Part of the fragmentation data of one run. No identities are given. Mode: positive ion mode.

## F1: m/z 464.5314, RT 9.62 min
++++ (over 50%) | 270.242 242.211
+++ (20 to 50%) | 298.272 271.242
++ (5 to 20%) | 461.402 457.972 456.202 421.828 397.322 395.377 395.310 392.155 341.971 329.300 299.275 270.209 243.213 217.126 209.103 200.946 198.184 180.959

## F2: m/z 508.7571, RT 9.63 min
++++ (over 50%) | 506.262
+++ (20 to 50%) | 507.154 507.100 506.594 506.418 506.319 475.303 468.344 353.324 349.129 346.790 303.100 284.300 270.317 256.276 254.952 254.279 246.024 243.111 193.103 192.103 162.948

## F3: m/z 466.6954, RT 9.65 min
++++ (over 50%) | 464.371
++ (5 to 20%) | 299.276 298.271 270.241 242.210 214.179
+ (up to 5%) | 465.159 464.451 464.321 463.283 434.204 397.321 322.275 307.227 271.246 254.251 243.288 243.218 243.149 215.181 199.246 186.798

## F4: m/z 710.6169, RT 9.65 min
++++ (over 50%) | 637.331 636.332
+++ (20 to 50%) | 664.331
++ (5 to 20%) | 708.383 665.329 648.264 638.340 622.579 562.798 515.230 487.273 474.238 459.221 445.131 437.190 437.157 418.472 394.828 374.801 279.196 238.935 226.952

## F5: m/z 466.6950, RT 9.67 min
++++ (over 50%) | 464.371
++ (5 to 20%) | 298.272 242.210 214.179
+ (up to 5%) | 464.235 463.521 463.018 461.993 446.472 403.219 371.910 367.317 362.928 300.288 271.247 270.241 249.037 242.291 226.949 216.189 118.973 82.050

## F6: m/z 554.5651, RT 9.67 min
++++ (over 50%) | 552.911 552.421 543.411 534.399 531.722 529.502 510.756 485.356 439.194 438.898 409.320 365.141 311.002 290.219 254.140 240.075 222.110 191.140 163.078 133.085 128.954 115.111

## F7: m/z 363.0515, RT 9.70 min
++++ (over 50%) | 226.948 158.963
+++ (20 to 50%) | 193.192
++ (5 to 20%) | 320.870 318.185 318.117 301.220 295.004 291.179 280.221 280.191 252.873 229.010 227.956 215.140 186.815 184.886 182.887 179.976 149.021 132.984 90.976

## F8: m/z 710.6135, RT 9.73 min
++++ (over 50%) | 367.316
+++ (20 to 50%) | 636.329 368.318
++ (5 to 20%) | 708.384 687.389 637.334 608.417 517.261 497.265 463.243 434.976 406.182 385.240 375.341 367.377 367.068 343.258 306.896 237.109 216.906 196.051 185.127

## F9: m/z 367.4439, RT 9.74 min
++++ (over 50%) | 365.226 365.191 365.118 353.288 336.899 331.301 301.168 271.185 252.871 239.237 233.003 171.137 131.000

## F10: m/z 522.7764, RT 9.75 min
++++ (over 50%) | 270.315
+++ (20 to 50%) | 520.589 520.434 520.362 520.307 518.910 500.252 499.019 497.256 489.301 476.715 461.288 431.973 320.863 308.146 281.192 279.190 279.120 267.150 249.913 220.928 197.120

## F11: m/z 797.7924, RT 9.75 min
++++ (over 50%) | 794.428 774.383 685.440 593.804 593.258 525.828 520.339 498.895 494.567 487.268 483.780 469.746 464.368 449.235 446.313 417.253 392.878 320.861 315.203 226.953 193.048 163.109

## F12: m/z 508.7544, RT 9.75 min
++++ (over 50%) | 506.254 306.893
+++ (20 to 50%) | 505.432 497.292 493.319 487.046 475.287 438.407 428.951 400.284 398.264 355.187 331.776 317.089 289.122 286.852 259.238 221.132 201.102 177.089 166.083 158.965

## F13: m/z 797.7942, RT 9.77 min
++++ (over 50%) | 226.948
+++ (20 to 50%) | 795.503 795.427 795.282 794.416 788.008 740.409 727.213 724.227 665.385 563.503 524.830 517.297 487.272 486.263 337.227 301.171 255.194 236.906 205.804 165.135 157.061

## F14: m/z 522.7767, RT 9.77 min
++++ (over 50%) | 520.578 388.857 184.891
+++ (20 to 50%) | 521.228 456.832 413.149 338.950 320.858 306.899 271.319 270.335 270.307 247.168 226.952 217.106 173.008

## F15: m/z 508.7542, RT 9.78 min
++++ (over 50%) | 506.253
+++ (20 to 50%) | 507.132 489.213 465.073 441.336 439.169 429.663 414.780 374.216 371.166 357.816 353.179 349.022 325.797 284.293 257.137 252.873 226.954 210.155 186.886 166.943 163.113

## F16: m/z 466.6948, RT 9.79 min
++++ (over 50%) | 464.370
++ (5 to 20%) | 464.464 464.288 464.235 463.773 407.100 391.293 391.203 381.215 355.242 329.113 325.139 317.028 298.269 285.888 270.310 270.240 242.287 242.213 214.249 214.178 186.146

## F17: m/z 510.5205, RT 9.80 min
++++ (over 50%) | 508.579
+++ (20 to 50%) | 508.543
++ (5 to 20%) | 507.871 507.254 499.872 499.307 475.108 443.285 441.327 399.284 380.275 373.223 362.783 323.248 285.300 265.120 253.056 242.925 242.113 241.142 232.128 166.091

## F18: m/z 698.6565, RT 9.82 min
++++ (over 50%) | 662.444 602.447 461.227 460.219 226.951
+++ (20 to 50%) | 696.452 696.357 663.436 566.875 563.460 536.130 498.903 462.267 462.216 445.261 417.346 310.174 297.010 268.123 252.872 184.892 141.057

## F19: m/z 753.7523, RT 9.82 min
++++ (over 50%) | 711.379 710.375 600.405 587.792 361.223 280.894 278.040 256.993 232.107
+++ (20 to 50%) | 751.475 751.408 724.398 690.370 683.767 590.396 547.254 286.283 173.133 153.022 147.111 134.104 124.123

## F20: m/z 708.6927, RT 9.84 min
++++ (over 50%) | 519.328 493.313
+++ (20 to 50%) | 520.332 494.318
++ (5 to 20%) | 705.486 649.449 521.333 496.319 495.318 466.532 226.949 218.144 216.140
+ (up to 5%) | 636.332 592.507 526.389 508.142 507.138 417.196 391.264 321.177 215.096

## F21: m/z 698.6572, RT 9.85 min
++++ (over 50%) | 216.142
+++ (20 to 50%) | 462.217 460.220 226.950
++ (5 to 20%) | 696.439 657.489 638.243 571.291 504.766 492.877 461.222 452.285 430.905 398.896 376.885 345.148 306.189 301.189 288.919 243.941 173.053 158.960

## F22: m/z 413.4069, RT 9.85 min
++++ (over 50%) | 410.471
+++ (20 to 50%) | 411.475 411.308 393.348 318.891 256.997 211.163 135.097 121.103
++ (5 to 20%) | 394.346 343.915 297.055 278.173 258.278 256.002 243.183 201.161 182.051 160.134 149.131 133.109 129.071

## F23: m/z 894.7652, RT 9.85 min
++++ (over 50%) | 860.489 859.489 858.476 469.221 448.219
+++ (20 to 50%) | 884.971 861.484 859.665 791.828 696.844 626.301 498.913 470.230 459.231 458.230 451.215 450.228 326.081 226.951 226.072 147.114 109.107

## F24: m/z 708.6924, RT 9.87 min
++++ (over 50%) | 519.330 493.314
++ (5 to 20%) | 705.485 688.288 676.354 648.440 571.891 547.837 531.492 520.333 494.320 466.528 465.215 435.217 413.264 399.890 379.912 301.165 297.152 294.916 226.951 216.139

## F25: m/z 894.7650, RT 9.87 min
++++ (over 50%) | 860.477 859.486 858.482 450.219 448.218
+++ (20 to 50%) | 892.515 861.478 859.567 815.470 785.838 640.410 637.384 610.372 603.266 541.318 511.241 471.227 469.289 469.220 328.075 278.203 160.086

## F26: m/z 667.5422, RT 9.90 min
++++ (over 50%) | 576.269 549.282 503.243 465.229
+++ (20 to 50%) | 665.551 650.302 649.300 623.322 594.264 593.279 575.266 567.283 566.287 550.286 522.304 521.284 466.233 451.210 450.265 423.246 422.243 226.948

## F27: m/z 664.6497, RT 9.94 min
++++ (over 50%) | 475.301 449.286
+++ (20 to 50%) | 662.771 661.427 566.294 549.287 492.216 465.230 450.297 422.238 367.306 226.949
++ (5 to 20%) | 662.456 649.295 594.286 522.295 521.290 505.249 477.308 476.304 430.914 362.929

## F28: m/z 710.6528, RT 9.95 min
++++ (over 50%) | 708.452 493.313
+++ (20 to 50%) | 537.287 519.325 494.566 494.313 226.949
++ (5 to 20%) | 707.396 696.199 617.393 495.331 472.684 465.384 424.311 397.007 394.276 372.164 371.165 360.234 260.888 200.949 175.934

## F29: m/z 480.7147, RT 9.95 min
++++ (over 50%) | 413.266 413.110 280.902
+++ (20 to 50%) | 478.259 477.377 451.414 411.146 401.237 386.190 377.198 371.197 302.088 275.234 256.188 242.288 228.261 227.252 197.039

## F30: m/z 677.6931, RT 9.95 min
++++ (over 50%) | 675.464 675.402 643.407 633.011 616.410 588.504 466.526 462.217 424.889 414.227 398.666 393.289 362.923 355.202 281.165 243.119 226.950 203.142 202.040 145.060
+++ (20 to 50%) | 551.327 336.919

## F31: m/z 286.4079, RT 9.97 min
++++ (over 50%) | 284.293
+++ (20 to 50%) | 284.159 269.170 268.335 254.010 248.892 226.173 220.941 219.992 219.016 215.160 201.980 184.886 158.962 155.847 155.085 144.988 135.088

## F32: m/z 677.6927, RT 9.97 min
++++ (over 50%) | 675.452 613.330 603.336 602.346 592.356 472.915 466.525 438.232 408.768 344.871 320.881 288.929 226.976 226.954 200.045 172.124 171.134 159.085 158.958 109.115
+++ (20 to 50%) | 295.169 173.132

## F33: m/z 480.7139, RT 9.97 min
++++ (over 50%) | 478.530 478.176 465.542 465.391 444.800 441.315 417.025 415.271 413.286 413.252 410.787 408.213 405.232 379.311 374.197 368.338 276.920 256.260 204.044 125.019

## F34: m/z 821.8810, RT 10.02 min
++++ (over 50%) | 819.488 498.901 226.953
+++ (20 to 50%) | 819.416 805.510 718.259 685.544 608.802 578.490 552.598 483.141 470.907 466.543 439.374 424.888 362.931 331.116 259.170 200.955 173.136 158.963 148.079

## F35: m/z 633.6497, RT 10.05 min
++++ (over 50%) | 362.920 226.952
+++ (20 to 50%) | 576.382 563.465 551.265 495.314 469.396 431.912 430.912 413.262 267.905 238.155 224.131 171.142 158.962
++ (5 to 20%) | 599.365 526.389 475.326 391.711 295.953 216.090 108.084

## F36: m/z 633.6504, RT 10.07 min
++++ (over 50%) | 430.911 362.924 226.950 158.964
+++ (20 to 50%) | 631.428 565.464 564.479 563.456 553.874 532.344 508.333 495.783 495.167 369.243 365.931 335.213 325.247 319.178 302.893 294.932 291.888 227.949

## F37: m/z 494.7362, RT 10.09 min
++++ (over 50%) | 242.280 226.948
+++ (20 to 50%) | 492.540 362.922 288.920
++ (5 to 20%) | 482.418 428.888 413.978 413.260

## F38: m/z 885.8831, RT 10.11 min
++++ (over 50%) | 495.298 494.563
+++ (20 to 50%) | 496.302 495.564 413.265
++ (5 to 20%) | 496.569 495.657 492.546 466.535 463.255 434.262 433.275 414.271 412.459 383.195 382.911 347.406 294.939 277.194 237.139 214.160 145.067

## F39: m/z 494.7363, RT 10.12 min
++++ (over 50%) | 360.320 270.315 242.284 226.948
+++ (20 to 50%) | 492.556 429.291 362.927 243.286

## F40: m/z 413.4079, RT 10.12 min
++++ (over 50%) | 411.469 410.467 396.375 301.141 109.099
+++ (20 to 50%) | 411.309 395.366 395.264 371.158 370.852 365.206 349.190 338.376 320.101 316.314 303.913 269.229 256.210 189.033 179.182 161.132 151.111

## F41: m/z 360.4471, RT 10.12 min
++++ (over 50%) | 158.964
+++ (20 to 50%) | 358.307 334.930 331.700 226.948 203.150 163.060 118.124 68.011
++ (5 to 20%) | 358.378 328.151 107.936

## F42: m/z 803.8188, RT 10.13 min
++++ (over 50%) | 413.265
+++ (20 to 50%) | 466.530 414.271 226.950
++ (5 to 20%) | 801.438 733.539 703.431 544.535 527.847 498.927 497.310 467.536 430.912 415.262 410.485 377.163 362.864 338.347 284.169 252.882 208.089 119.081

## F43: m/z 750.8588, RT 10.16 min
++++ (over 50%) | 747.459 413.265
+++ (20 to 50%) | 748.463 414.266
++ (5 to 20%) | 746.460 712.395 711.379 709.373 491.243 455.295 453.271 415.266 360.325 301.138 226.950 194.950
+ (up to 5%) | 321.394 302.151 277.152 251.101 193.095 158.968

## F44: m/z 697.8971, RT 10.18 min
++++ (over 50%) | 360.321
+++ (20 to 50%) | 430.920 361.324
++ (5 to 20%) | 695.453 662.444 655.308 589.818 558.866 498.898 496.160 419.162 413.369 407.949 401.237 362.925 362.334 288.920 269.017 233.182 226.953 181.067 158.963

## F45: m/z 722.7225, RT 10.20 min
++++ (over 50%) | 690.451 434.246
+++ (20 to 50%) | 720.485 719.474 704.449 692.453 691.455 685.430 659.424 658.429 466.275 452.255 420.867 228.078 226.951 197.033 169.037 161.057 133.100
++ (5 to 20%) | 592.809 484.276 385.235

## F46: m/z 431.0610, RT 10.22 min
++++ (over 50%) | 226.952
++ (5 to 20%) | 429.385 428.305 428.274 428.215 412.322 399.816 371.191 362.967 362.923 348.206 320.865 311.290 294.932 229.967 184.960 184.889 159.963 158.960 146.115 109.101 90.974

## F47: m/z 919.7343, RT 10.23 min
++++ (over 50%) | 864.371 624.294 566.891 430.914 266.121 226.952 173.124
+++ (20 to 50%) | 916.580 831.576 781.582 677.982 581.282 567.243 565.241 546.233 522.600 511.388 491.224 416.893 294.938 110.103 90.976

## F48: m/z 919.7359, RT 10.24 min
++++ (over 50%) | 226.948
+++ (20 to 50%) | 917.570 624.292 158.964
++ (5 to 20%) | 915.633 889.729 838.776 787.492 770.868 702.867 650.825 641.303 607.248 579.743 534.259 504.491 430.915 362.923 340.981 308.877 259.168 243.936

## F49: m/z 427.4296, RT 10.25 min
++++ (over 50%) | 226.950
+++ (20 to 50%) | 424.490
++ (5 to 20%) | 425.504 395.076 379.464 362.986 362.922 362.190 360.825 360.323 359.212 294.979 293.204 288.924 287.980 272.942 255.281 238.906 179.180 158.967 121.077 111.101

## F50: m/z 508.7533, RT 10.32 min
++++ (over 50%) | 506.248 372.069 371.166 232.090
+++ (20 to 50%) | 505.372 496.824 492.553 464.454 454.681 454.164 450.943 415.770 384.254 361.661 349.801 306.895 280.809 256.306 213.132 208.142 165.113 138.091

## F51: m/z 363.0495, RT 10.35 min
++++ (over 50%) | 226.952 158.962
+++ (20 to 50%) | 361.329 360.322
++ (5 to 20%) | 361.238 361.127 294.942 270.709 252.874 248.884 228.951 227.952 219.851 184.898 184.878 159.963 151.146 115.150 99.944 91.001

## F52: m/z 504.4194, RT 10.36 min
++++ (over 50%) | 184.886
+++ (20 to 50%) | 489.361 468.198 467.298 450.749 428.290 388.845 376.196 371.157 339.155 320.851 309.928 284.322 282.781 270.324
++ (5 to 20%) | 501.327 469.339 456.832 437.152 389.861 290.930 226.966

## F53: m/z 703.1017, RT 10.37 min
++++ (over 50%) | 701.440 700.431 430.915 226.952
+++ (20 to 50%) | 362.927 158.964
++ (5 to 20%) | 700.506 699.505 699.446 698.999 567.435 566.888 498.900 446.219 444.267 444.229 431.918 430.972 424.305 416.220 403.283 105.066

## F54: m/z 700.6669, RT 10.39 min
++++ (over 50%) | 430.915 226.950
+++ (20 to 50%) | 698.988 498.901 362.926
++ (5 to 20%) | 698.558 698.494 698.409 566.888 562.828 460.233 446.216 444.235 431.916 423.204 365.137 363.923 360.951 334.164 272.145 199.945 158.964

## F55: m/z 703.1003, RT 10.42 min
++++ (over 50%) | 700.429 430.912 226.951
+++ (20 to 50%) | 701.430 566.886 498.897 362.927 158.961
++ (5 to 20%) | 699.502 684.477 670.323 637.826 634.880 493.205 431.922 398.228 294.934 271.899 237.976 227.957 164.113 117.084

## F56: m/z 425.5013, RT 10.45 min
++++ (over 50%) | 423.338 423.160 422.202 385.264 357.139 355.198 342.208 309.257 282.915 264.176 220.937 190.900 183.010 131.047 77.087

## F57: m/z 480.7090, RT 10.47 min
++++ (over 50%) | 442.299 441.293 228.265
+++ (20 to 50%) | 478.530 458.466 456.827 439.285 432.885 427.759 413.710 404.822 399.172 350.177 346.215 344.138 298.313 270.309 235.122 226.948 188.069 170.136

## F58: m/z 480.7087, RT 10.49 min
++++ (over 50%) | 442.297 441.296
+++ (20 to 50%) | 479.028 478.358 477.779 463.992 441.197 405.062 388.844 382.089 343.127 315.148 310.891 300.855 299.056 282.308 256.303 242.279 226.950

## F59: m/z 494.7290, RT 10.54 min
++++ (over 50%) | 492.402
+++ (20 to 50%) | 270.241
++ (5 to 20%) | 271.245 226.951
+ (up to 5%) | 492.328 492.265 452.476 427.268 362.929 298.273 272.249 270.315 242.279 242.207 227.215 226.214 158.963

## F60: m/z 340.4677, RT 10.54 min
++++ (over 50%) | 338.340
+++ (20 to 50%) | 322.319 321.310 303.301 275.109 272.938 268.257 251.224 238.902 201.915 184.889 135.113 129.882 114.088 111.085 95.082

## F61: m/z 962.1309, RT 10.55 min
++++ (over 50%) | 492.400
+++ (20 to 50%) | 493.406 270.238
++ (5 to 20%) | 850.506 728.845 655.423 590.472 498.891 495.591 494.567 430.910 362.925 271.242 242.285 228.066 226.952
+ (up to 5%) | 885.800 828.712 760.853 499.755 487.211 352.710

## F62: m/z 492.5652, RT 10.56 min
++++ (over 50%) | 270.241
++ (5 to 20%) | 298.272 272.248 271.244 242.208
+ (up to 5%) | 490.399 489.409 326.309 270.309 226.954 226.215

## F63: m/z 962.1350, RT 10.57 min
++++ (over 50%) | 492.402
+++ (20 to 50%) | 495.571 493.403
++ (5 to 20%) | 959.643 828.882 828.802 819.793 589.148 580.817 494.566 494.407 494.329 493.488 489.406 363.190 362.920 271.242 270.244 257.236 224.197 181.048 158.962

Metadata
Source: Cyanobacteria
Mass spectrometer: maXis
Preparation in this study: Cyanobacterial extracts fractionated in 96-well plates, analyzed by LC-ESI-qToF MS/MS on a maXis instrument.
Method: LC-ESI-qToF MS/MS, maXis
Project: Cyanobacteria
